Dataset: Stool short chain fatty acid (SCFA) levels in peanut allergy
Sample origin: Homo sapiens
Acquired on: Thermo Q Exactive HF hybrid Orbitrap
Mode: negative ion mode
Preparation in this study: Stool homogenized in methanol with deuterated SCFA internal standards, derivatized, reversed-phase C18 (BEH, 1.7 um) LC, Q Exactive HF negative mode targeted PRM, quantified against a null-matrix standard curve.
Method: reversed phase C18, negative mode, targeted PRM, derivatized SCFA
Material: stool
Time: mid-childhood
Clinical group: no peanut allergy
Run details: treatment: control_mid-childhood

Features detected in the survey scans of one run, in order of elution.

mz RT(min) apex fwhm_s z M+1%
215.010 4.02 2.8e6 5 - -
233.155 4.02 4.0e5 8 1 15
162.019 4.02 3.8e5 4 - -
171.019 4.02 1.7e5 4 - -
191.107 4.02 1.1e5 2 - -
225.107 4.02 9.2e4 2 - -
208.098 4.02 8.8e4 1 - -
290.854 4.02 9.6e4 2 - -
209.066 4.02 6.9e4 5 - -
163.062 4.05 8.5e4 4 - -
192.928 4.11 2.7e5 2 1 5
180.923 4.12 2.0e5 9 1 4
192.928 4.16 2.5e5 2 - -
221.800 4.20 1.7e5 117 - -
232.003 4.23 1.4e5 6 1 9
209.833 4.24 1.6e5 27 - -
205.839 4.24 5.0e5 25 1 3
223.798 4.24 1.9e5 118 - -
197.807 4.27 5.3e5 34 1 3
195.810 4.27 4.1e5 33 - -
225.796 4.27 9.4e4 117 - -
154.918 4.27 7.7e4 78 - -
257.819 4.33 1.3e5 35 - -
255.822 4.47 1.2e5 36 - -
179.057 4.61 1.6e5 52 1 8
194.057 4.61 1.2e5 51 - -
160.051 4.61 1.1e5 52 1 14
205.073 4.61 1.1e5 52 - -
159.067 4.61 9.1e4 91 - -
173.046 4.61 8.0e4 49 - -
221.068 4.61 7.6e4 51 - -
167.057 4.61 7.6e4 51 - -
164.046 4.61 2.4e5 59 1 8
166.061 4.61 1.6e5 59 1 7
193.073 4.61 1.2e5 56 1 9
170.056 4.61 7.9e4 51 - -
151.050 4.61 6.6e4 49 - -
153.030 4.61 6.4e4 57 - -
182.056 4.64 1.0e5 50 - -
173.925 4.69 7.7e4 238 - -
163.062 4.72 3.1e5 81 - -
152.046 4.72 2.5e5 55 - -
175.062 4.72 2.1e5 57 - -
161.046 4.72 1.4e5 55 - -
191.057 4.72 1.2e5 56 - -
189.078 4.72 1.1e5 69 - -
162.066 4.72 1.1e5 61 - -
154.061 4.72 9.9e4 62 - -
202.073 4.72 9.7e4 85 - -
187.062 4.72 9.5e4 58 - -
177.077 4.72 9.2e4 80 - -
176.046 4.72 8.3e4 51 - -
168.041 4.72 8.0e4 55 - -
209.068 4.72 7.8e4 43 - -
232.084 4.72 7.5e4 48 - -
151.062 4.72 7.1e4 61 - -
210.052 4.84 7.2e4 7 - -
155.991 4.93 8.0e4 67 - -
247.084 5.29 1.1e5 5 1 12
299.055 5.29 7.6e4 5 - -
263.079 5.30 2.9e6 5 1 12
331.066 5.30 1.7e5 5 1 15
224.067 5.59 2.6e5 5 1 11
180.041 5.68 8.3e5 10 1 8
252.063 5.71 8.1e5 6 1 11
320.050 5.71 6.5e4 6 1 14
196.971 5.76 7.1e4 33 - -
180.923 5.80 8.1e4 39 - -
197.123 5.82 1.5e5 3 1 9
187.006 5.82 9.1e4 35 - -
180.923 5.82 9.3e4 1 - -
178.061 5.85 1.3e5 3 - -
265.063 5.85 1.2e5 7 - -
159.067 5.85 7.3e4 1 - -
196.067 5.85 6.5e4 7 - -
181.080 5.85 3.2e5 7 1 9
341.998 5.85 9.7e4 7 - -
266.071 5.85 7.7e4 6 - -
311.069 5.86 6.5e4 4 - -
233.052 5.86 2.3e6 6 - -
235.049 5.86 7.4e5 6 1 9
260.072 5.86 2.1e5 6 1 13
321.941 5.86 9.1e4 6 - -
297.001 5.86 7.5e4 6 - -
293.967 5.86 7.3e4 7 - -
395.159 5.86 6.5e4 5 - -
197.075 5.87 3.3e7 7 1 9
195.811 5.87 1.3e5 1 - -
153.052 5.87 6.7e4 5 - -
196.069 5.87 2.8e5 6 - -
409.986 5.87 7.7e4 6 - -
198.073 5.88 3.3e5 7 1 10
163.062 5.88 2.0e5 1 - -
194.057 5.88 7.6e6 7 1 9
230.034 5.88 4.8e5 6 1 11
234.056 5.88 2.0e5 6 1 10
195.054 5.88 9.2e4 4 - -
206.056 5.89 1.4e5 5 - -
330.094 5.89 3.2e5 5 1 15
284.089 5.89 1.3e5 4 1 16
180.923 5.89 1.2e5 5 - -
187.006 5.89 9.9e4 21 - -
320.065 5.89 8.6e4 4 - -
232.031 5.90 1.5e5 6 - -
163.062 5.91 2.5e5 67 - -
178.061 5.91 1.3e5 8 - -
220.061 5.91 7.0e4 5 - -
197.025 5.92 1.4e5 4 - -
233.953 6.22 7.7e4 5 - -
257.068 6.42 9.6e4 5 - -
192.928 6.52 1.4e5 72 - -
264.063 6.61 1.6e5 5 1 13
238.083 6.72 1.0e5 5 - -
234.052 6.83 1.8e5 5 1 10
268.094 6.84 1.3e5 4 1 12
314.100 6.84 1.3e5 5 1 15
167.836 6.86 7.3e4 59 - -
187.097 6.88 1.1e5 24 - -
208.072 6.98 9.1e4 1 - -
213.159 6.99 2.7e5 3 - -
213.047 7.00 1.6e5 1 - -
180.923 7.01 8.9e4 3 - -
311.993 7.01 6.9e4 7 - -
276.100 7.01 3.3e5 6 1 13
309.995 7.01 9.5e4 7 - -
215.110 7.02 1.7e5 6 1 19
163.062 7.02 2.5e5 3 - -
194.973 7.02 2.2e5 4 - -
175.062 7.02 1.5e5 4 1 13
157.051 7.02 1.2e5 4 - -
196.971 7.02 9.5e4 4 - -
172.062 7.02 8.1e4 2 - -
463.193 7.03 8.4e4 5 - -
199.124 7.03 8.0e4 5 - -
259.110 7.03 7.8e4 6 - -
311.081 7.03 6.9e4 5 - -
315.030 7.03 6.6e4 6 - -
213.104 7.03 4.8e7 6 1 9
249.081 7.03 3.6e6 5 1 10
214.101 7.03 5.3e5 6 1 9
197.109 7.03 3.6e5 6 - -
180.972 7.03 2.6e5 3 1 5
281.092 7.03 1.9e5 6 - -
427.216 7.03 1.4e5 4 1 16
337.969 7.03 1.1e5 6 - -
426.014 7.03 1.0e5 5 - -
358.027 7.04 1.2e5 5 - -
248.075 7.04 8.5e4 5 - -
311.072 7.04 7.3e4 5 - -
212.098 7.04 1.3e6 6 - -
327.097 7.04 8.0e4 6 - -
187.062 7.05 9.0e4 4 - -
208.072 7.07 5.1e6 5 1 0
209.076 7.07 5.3e5 5 1 6
244.049 7.07 3.2e5 5 1 10
180.923 7.07 7.8e4 3 - -
213.047 7.08 1.3e5 3 - -
215.868 7.11 1.1e5 144 - -
257.819 7.12 7.6e4 64 - -
255.822 7.26 8.1e4 64 - -
217.865 7.26 7.0e4 142 - -
192.928 7.31 1.4e5 65 - -
341.089 7.32 8.1e5 5 1 18
377.066 7.32 6.5e4 5 - -
266.078 7.43 7.7e5 5 1 13
234.052 7.44 3.2e5 5 1 10
306.050 7.46 3.1e5 4 1 11
260.044 7.46 7.0e5 4 1 9
167.836 7.51 8.0e4 62 - -
296.144 7.51 8.9e4 5 1 14
169.833 7.51 7.3e4 62 - -
272.035 7.52 1.2e5 5 1 9
161.046 7.70 8.1e4 5 - -
160.051 7.70 7.4e4 1 - -
220.072 7.88 7.2e4 5 1 10
265.926 7.91 6.6e4 5 - -
252.099 7.96 1.7e5 4 1 12
163.062 8.13 3.3e5 2 - -
175.062 8.13 2.0e5 2 1 8
164.046 8.13 1.5e5 2 1 7
159.067 8.13 1.4e5 2 - -
202.073 8.13 1.2e5 2 - -
187.062 8.13 1.1e5 2 - -
177.077 8.13 1.1e5 2 - -
171.067 8.13 1.1e5 2 - -
178.061 8.13 1.1e5 2 - -
160.051 8.13 1.0e5 2 - -
179.057 8.13 1.0e5 2 - -
172.062 8.13 9.8e4 2 - -
193.073 8.13 9.5e4 2 - -
191.057 8.13 9.1e4 2 - -
205.073 8.13 8.5e4 2 - -
216.089 8.13 8.3e4 2 - -
173.046 8.13 8.0e4 2 - -
188.057 8.13 7.1e4 2 - -
201.078 8.13 7.1e4 2 - -
160.062 8.13 6.6e4 2 - -
157.051 8.14 1.5e5 2 1 12
189.078 8.14 1.2e5 2 1 12
186.078 8.14 1.2e5 2 - -
161.046 8.14 1.1e5 2 - -
166.061 8.14 1.1e5 2 - -
162.066 8.14 1.1e5 2 - -
214.073 8.14 8.3e4 2 - -
190.073 8.14 7.8e4 2 - -
198.078 8.14 7.6e4 2 - -
165.077 8.14 6.7e4 2 - -
225.166 8.15 3.9e5 2 - -
225.045 8.15 3.2e5 1 - -
196.971 8.16 1.8e5 1 - -
221.800 8.16 9.9e4 5 - -
205.937 8.16 8.6e4 3 - -
163.062 8.17 6.7e5 2 1 10
175.062 8.17 4.8e5 2 - -
194.973 8.17 4.2e5 2 - -
157.051 8.17 3.3e5 1 1 9
164.046 8.17 3.1e5 2 - -
159.067 8.17 2.9e5 2 1 7
202.073 8.17 2.9e5 4 - -
161.046 8.17 2.5e5 1 - -
187.062 8.17 2.5e5 3 - -
160.051 8.17 2.4e5 2 - -
171.067 8.17 2.4e5 3 - -
162.066 8.17 2.3e5 4 - -
177.077 8.17 2.2e5 3 - -
186.078 8.17 2.2e5 2 - -
166.061 8.17 2.2e5 2 - -
179.057 8.17 2.1e5 3 - -
191.057 8.17 2.1e5 5 - -
178.061 8.17 2.0e5 3 - -
205.073 8.17 2.0e5 2 - -
216.089 8.17 1.9e5 3 - -
172.062 8.17 1.9e5 1 - -
173.046 8.17 1.9e5 4 - -
193.072 8.17 1.9e5 4 - -
201.078 8.17 1.7e5 3 - -
190.073 8.17 1.5e5 5 - -
155.045 8.17 1.4e5 2 - -
188.057 8.17 1.4e5 2 - -
228.088 8.17 1.3e5 5 - -
174.066 8.17 1.2e5 3 - -
203.057 8.17 1.2e5 5 - -
198.078 8.17 1.1e5 5 - -
154.061 8.17 1.1e5 3 - -
200.057 8.17 1.1e5 3 - -
165.077 8.17 1.1e5 5 - -
174.078 8.17 1.1e5 4 - -
220.084 8.17 1.1e5 3 - -
199.062 8.17 1.1e5 4 - -
151.062 8.17 1.1e5 4 - -
167.057 8.17 1.1e5 3 - -
204.089 8.17 1.1e5 5 - -
218.068 8.17 1.0e5 4 - -
255.100 8.17 9.7e4 4 - -
182.056 8.17 9.6e4 4 - -
158.046 8.17 9.6e4 4 - -
176.057 8.17 9.4e4 3 - -
169.051 8.17 9.4e4 3 - -
210.078 8.17 9.3e4 4 - -
230.104 8.17 9.0e4 5 - -
173.082 8.17 8.9e4 3 - -
244.084 8.17 8.8e4 4 - -
196.072 8.17 8.7e4 5 - -
161.082 8.17 8.5e4 5 - -
151.050 8.17 8.5e4 4 - -
213.089 8.17 8.3e4 3 - -
158.035 8.17 8.3e4 3 - -
172.051 8.17 8.2e4 4 - -
184.072 8.17 8.0e4 4 - -
237.089 8.17 8.0e4 5 - -
170.056 8.17 7.9e4 3 - -
221.068 8.17 7.8e4 4 - -
183.067 8.17 7.8e4 4 - -
211.073 8.17 7.6e4 4 - -
212.057 8.17 7.6e4 5 - -
191.093 8.17 7.5e4 4 - -
164.057 8.17 7.5e4 3 - -
168.077 8.17 7.5e4 3 - -
185.046 8.17 7.5e4 4 - -
196.062 8.17 7.4e4 4 - -
155.035 8.17 7.3e4 3 - -
192.077 8.17 7.2e4 4 - -
208.072 8.17 7.1e4 3 - -
177.041 8.17 6.7e4 4 - -
162.078 8.17 6.6e4 3 - -
257.116 8.17 6.4e4 4 - -
178.073 8.17 6.4e4 5 - -
213.078 8.17 6.4e4 4 - -
225.107 8.18 8.7e7 5 1 11
261.084 8.18 8.0e6 5 1 10
451.222 8.18 4.9e5 3 1 17
487.199 8.18 2.5e5 4 1 23
211.128 8.18 1.9e5 5 1 16
438.017 8.18 1.2e5 5 - -
339.088 8.18 1.0e5 5 - -
327.032 8.18 9.3e4 6 1 15
226.104 8.19 8.0e5 5 1 11
152.046 8.19 1.9e5 5 - -
214.073 8.19 1.7e5 5 - -
194.056 8.19 1.4e5 5 - -
232.084 8.19 1.4e5 3 - -
160.062 8.19 1.3e5 4 - -
217.073 8.19 1.2e5 4 - -
184.062 8.19 1.2e5 5 - -
246.099 8.19 1.2e5 3 - -
176.046 8.19 1.0e5 3 - -
180.077 8.19 9.7e4 3 - -
185.083 8.19 9.7e4 3 - -
241.084 8.19 9.7e4 3 - -
243.100 8.19 9.5e4 3 - -
207.088 8.19 9.2e4 4 - -
219.089 8.19 8.7e4 4 - -
209.068 8.19 8.6e4 4 - -
200.094 8.19 8.5e4 4 - -
229.084 8.19 8.4e4 4 - -
206.068 8.19 8.3e4 4 - -
235.083 8.19 8.3e4 3 - -
259.095 8.19 8.1e4 3 - -
181.072 8.19 8.0e4 4 - -
230.068 8.19 7.9e4 3 - -
165.041 8.19 7.8e4 3 - -
190.061 8.19 7.8e4 3 - -
172.027 8.19 7.7e4 4 - -
234.099 8.19 7.7e4 3 - -
217.084 8.19 7.5e4 4 - -
203.093 8.19 7.1e4 3 - -
271.095 8.19 6.9e4 3 - -
200.067 8.19 6.8e4 3 - -
150.066 8.19 6.8e4 3 - -
309.140 8.19 6.7e4 5 - -
159.030 8.19 6.6e4 3 - -
224.101 8.20 3.1e5 5 - -
210.115 8.20 6.6e4 5 - -
275.011 8.20 6.5e4 6 - -
187.062 8.22 1.5e5 1 - -
225.046 8.25 4.6e5 5 - -
159.067 8.25 1.6e5 1 - -
229.132 8.26 1.4e5 5 1 14
225.047 8.26 3.4e5 1 - -
173.046 8.26 9.5e4 2 - -
187.062 8.27 1.4e5 2 - -
193.073 8.27 9.8e4 2 - -
163.062 8.27 3.2e5 1 - -
175.062 8.27 2.2e5 2 - -
159.067 8.27 1.4e5 1 - -
202.073 8.27 1.3e5 2 1 10
161.046 8.27 1.2e5 2 - -
191.057 8.27 1.1e5 2 - -
225.049 8.28 3.4e5 1 - -
323.075 8.28 1.0e5 6 - -
254.060 8.29 9.7e4 5 - -
227.107 8.29 7.5e4 3 - -
209.112 8.29 6.3e5 5 - -
225.167 8.29 5.6e5 3 1 11
323.084 8.29 1.1e5 5 - -
325.032 8.29 7.0e4 5 - -
451.222 8.29 4.4e5 4 1 24
293.095 8.29 3.6e5 12 - -
271.113 8.29 1.4e5 6 - -
323.996 8.29 1.1e5 12 - -
262.081 8.29 9.4e4 3 - -
180.923 8.29 8.0e4 14 - -
225.046 8.30 5.3e5 1 1 12
487.199 8.30 1.9e5 4 1 20
289.106 8.30 6.9e4 6 - -
163.062 8.30 5.2e5 1 - -
175.062 8.30 3.2e5 1 - -
202.073 8.30 2.4e5 1 - -
164.046 8.30 2.3e5 1 - -
189.078 8.30 2.3e5 1 - -
157.051 8.30 2.2e5 2 - -
191.057 8.30 2.0e5 1 - -
159.067 8.30 2.0e5 1 - -
161.046 8.30 1.9e5 1 - -
177.077 8.30 1.9e5 1 - -
171.067 8.30 1.9e5 1 - -
162.066 8.30 1.8e5 1 - -
196.971 8.30 1.8e5 2 - -
172.062 8.30 1.6e5 1 - -
214.073 8.30 1.5e5 3 - -
178.061 8.30 1.5e5 1 - -
179.057 8.30 1.4e5 1 - -
166.061 8.30 1.4e5 1 - -
190.073 8.30 1.3e5 1 - -
196.072 8.30 1.1e5 3 - -
220.084 8.30 1.1e5 3 - -
151.062 8.30 8.3e4 2 - -
199.062 8.30 8.2e4 4 - -
158.046 8.30 7.3e4 3 - -
206.068 8.30 7.1e4 3 - -
164.057 8.30 6.8e4 3 - -
172.051 8.30 6.8e4 6 - -
158.035 8.30 6.6e4 4 - -
191.093 8.30 6.5e4 3 - -
370.030 8.31 1.5e5 6 - -
288.103 8.31 6.3e5 7 - -
225.047 8.31 5.5e5 3 1 12
258.065 8.31 4.1e5 5 1 14
224.101 8.31 2.1e5 5 - -
321.998 8.31 1.8e5 12 - -
